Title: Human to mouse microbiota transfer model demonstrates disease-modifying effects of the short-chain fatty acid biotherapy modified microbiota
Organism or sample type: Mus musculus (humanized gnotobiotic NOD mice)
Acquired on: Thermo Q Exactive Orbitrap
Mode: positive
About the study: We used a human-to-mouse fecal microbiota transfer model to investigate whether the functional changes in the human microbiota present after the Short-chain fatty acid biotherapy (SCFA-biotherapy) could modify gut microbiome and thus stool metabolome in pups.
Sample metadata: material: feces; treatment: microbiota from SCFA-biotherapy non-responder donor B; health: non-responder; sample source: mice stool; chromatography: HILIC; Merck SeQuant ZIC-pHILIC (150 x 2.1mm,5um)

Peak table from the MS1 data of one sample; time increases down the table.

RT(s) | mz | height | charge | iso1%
718 | 302.1224 | 1.5e6 | - | -
718 | 194.6321 | 1.1e6 | - | -
718 | 257.1131 | 2.9e6 | - | -
718 | 417.2459 | 1.1e6 | - | -
719 | 336.0671 | 1.8e6 | - | -
719 | 209.1396 | 1.8e6 | - | -
719 | 499.2033 | 1.7e6 | - | -
719 | 237.1240 | 1.1e6 | - | -
720 | 273.1074 | 4.5e6 | - | -
720 | 183.0658 | 1.6e6 | - | -
721 | 243.1074 | 2.7e6 | - | -
721 | 154.0502 | 1.7e6 | - | -
721 | 349.1775 | 1.2e6 | - | -
721 | 465.2082 | 1.1e6 | - | -
722 | 164.0923 | 4.8e6 | - | -
722 | 184.1086 | 4.8e6 | - | -
722 | 253.0823 | 1.3e6 | - | -
722 | 262.1654 | 1.1e6 | - | -
722 | 276.0965 | 1.1e6 | - | -
723 | 213.1239 | 2.9e6 | - | -
723 | 285.0546 | 2.3e6 | - | -
723 | 168.1023 | 2.1e6 | - | -
723 | 332.1932 | 2.0e6 | - | -
723 | 386.1467 | 1.4e6 | - | -
723 | 234.0436 | 1.1e6 | - | -
723 | 401.1662 | 1.1e6 | - | -
724 | 170.0929 | 2.3e6 | - | -
724 | 144.0771 | 2.3e6 | - | -
724 | 293.1500 | 1.8e6 | - | -
724 | 389.2118 | 1.1e6 | - | -
725 | 304.1378 | 5.1e6 | - | -
725 | 502.2927 | 2.3e6 | 1 | 34
725 | 217.1552 | 2.0e6 | - | -
726 | 363.1401 | 3.5e6 | - | -
726 | 358.1481 | 1.1e6 | - | -
727 | 168.0660 | 5.1e6 | - | -
727 | 187.0719 | 4.4e6 | - | -
727 | 352.1515 | 2.1e6 | - | -
727 | 325.1008 | 2.0e6 | - | -
727 | 309.1436 | 1.5e6 | - | -
727 | 347.2295 | 1.4e6 | - | -
727 | 246.0604 | 1.1e6 | - | -
727 | 295.0918 | 1.1e6 | - | -
728 | 281.1502 | 3.3e6 | - | -
728 | 240.1433 | 2.1e6 | - | -
728 | 317.0845 | 1.5e6 | - | -
728 | 209.0927 | 1.1e6 | - | -
728 | 225.1240 | 1.3e6 | - | -
729 | 235.1085 | 2.2e6 | - | -
729 | 313.1759 | 1.9e6 | - | -
729 | 404.1648 | 1.2e6 | - | -
729 | 226.1187 | 1.1e6 | - | -
730 | 196.0611 | 4.5e6 | - | -
730 | 203.1032 | 4.3e6 | - | -
730 | 287.1603 | 3.4e6 | - | -
730 | 279.1309 | 2.8e6 | - | -
730 | 325.1394 | 2.8e6 | - | -
730 | 332.1705 | 1.8e6 | - | -
730 | 385.1611 | 1.4e6 | - | -
730 | 195.0247 | 1.1e6 | - | -
731 | 411.0573 | 2.8e6 | - | -
731 | 273.1179 | 2.5e6 | - | -
731 | 271.1412 | 1.9e6 | - | -
731 | 167.0918 | 1.2e6 | - | -
731 | 211.1447 | 1.1e6 | - | -
731 | 359.1458 | 1.1e6 | - | -
732 | 242.1141 | 3.9e6 | - | -
732 | 368.1909 | 2.3e6 | - | -
732 | 344.1331 | 2.1e6 | - | -
732 | 345.2248 | 1.5e6 | - | -
732 | 268.0808 | 1.3e6 | - | -
733 | 371.1438 | 3.1e6 | - | -
733 | 173.0426 | 2.4e6 | - | -
733 | 397.1354 | 1.4e6 | - | -
734 | 296.1137 | 3.5e6 | 1 | 21
734 | 374.0411 | 1.3e6 | - | -
734 | 341.1470 | 1.3e6 | - | -
734 | 396.1512 | 1.1e6 | - | -
735 | 346.2094 | 1.7e6 | - | -
735 | 310.1295 | 1.4e6 | - | -
735 | 303.1552 | 1.3e6 | - | -
736 | 492.1698 | 4.1e6 | - | -
736 | 280.1046 | 4.1e6 | - | -
736 | 203.1397 | 3.2e6 | - | -
736 | 286.1417 | 2.5e6 | - | -
736 | 255.0966 | 2.1e6 | - | -
736 | 415.1723 | 1.4e6 | - | -
736 | 407.1054 | 1.4e6 | - | -
736 | 222.0770 | 1.2e6 | - | -
737 | 289.1529 | 4.9e6 | 1 | 13
737 | 225.0743 | 1.7e6 | - | -
737 | 338.1445 | 1.3e6 | - | -
737 | 391.1817 | 1.1e6 | - | -
738 | 318.0813 | 3.7e6 | - | -
738 | 304.1525 | 2.7e6 | - | -
738 | 371.1941 | 2.7e6 | - | -
738 | 388.2556 | 2.3e6 | - | -
738 | 355.1626 | 1.2e6 | - | -
738 | 194.1029 | 1.5e6 | - | -
738 | 307.1019 | 1.3e6 | - | -
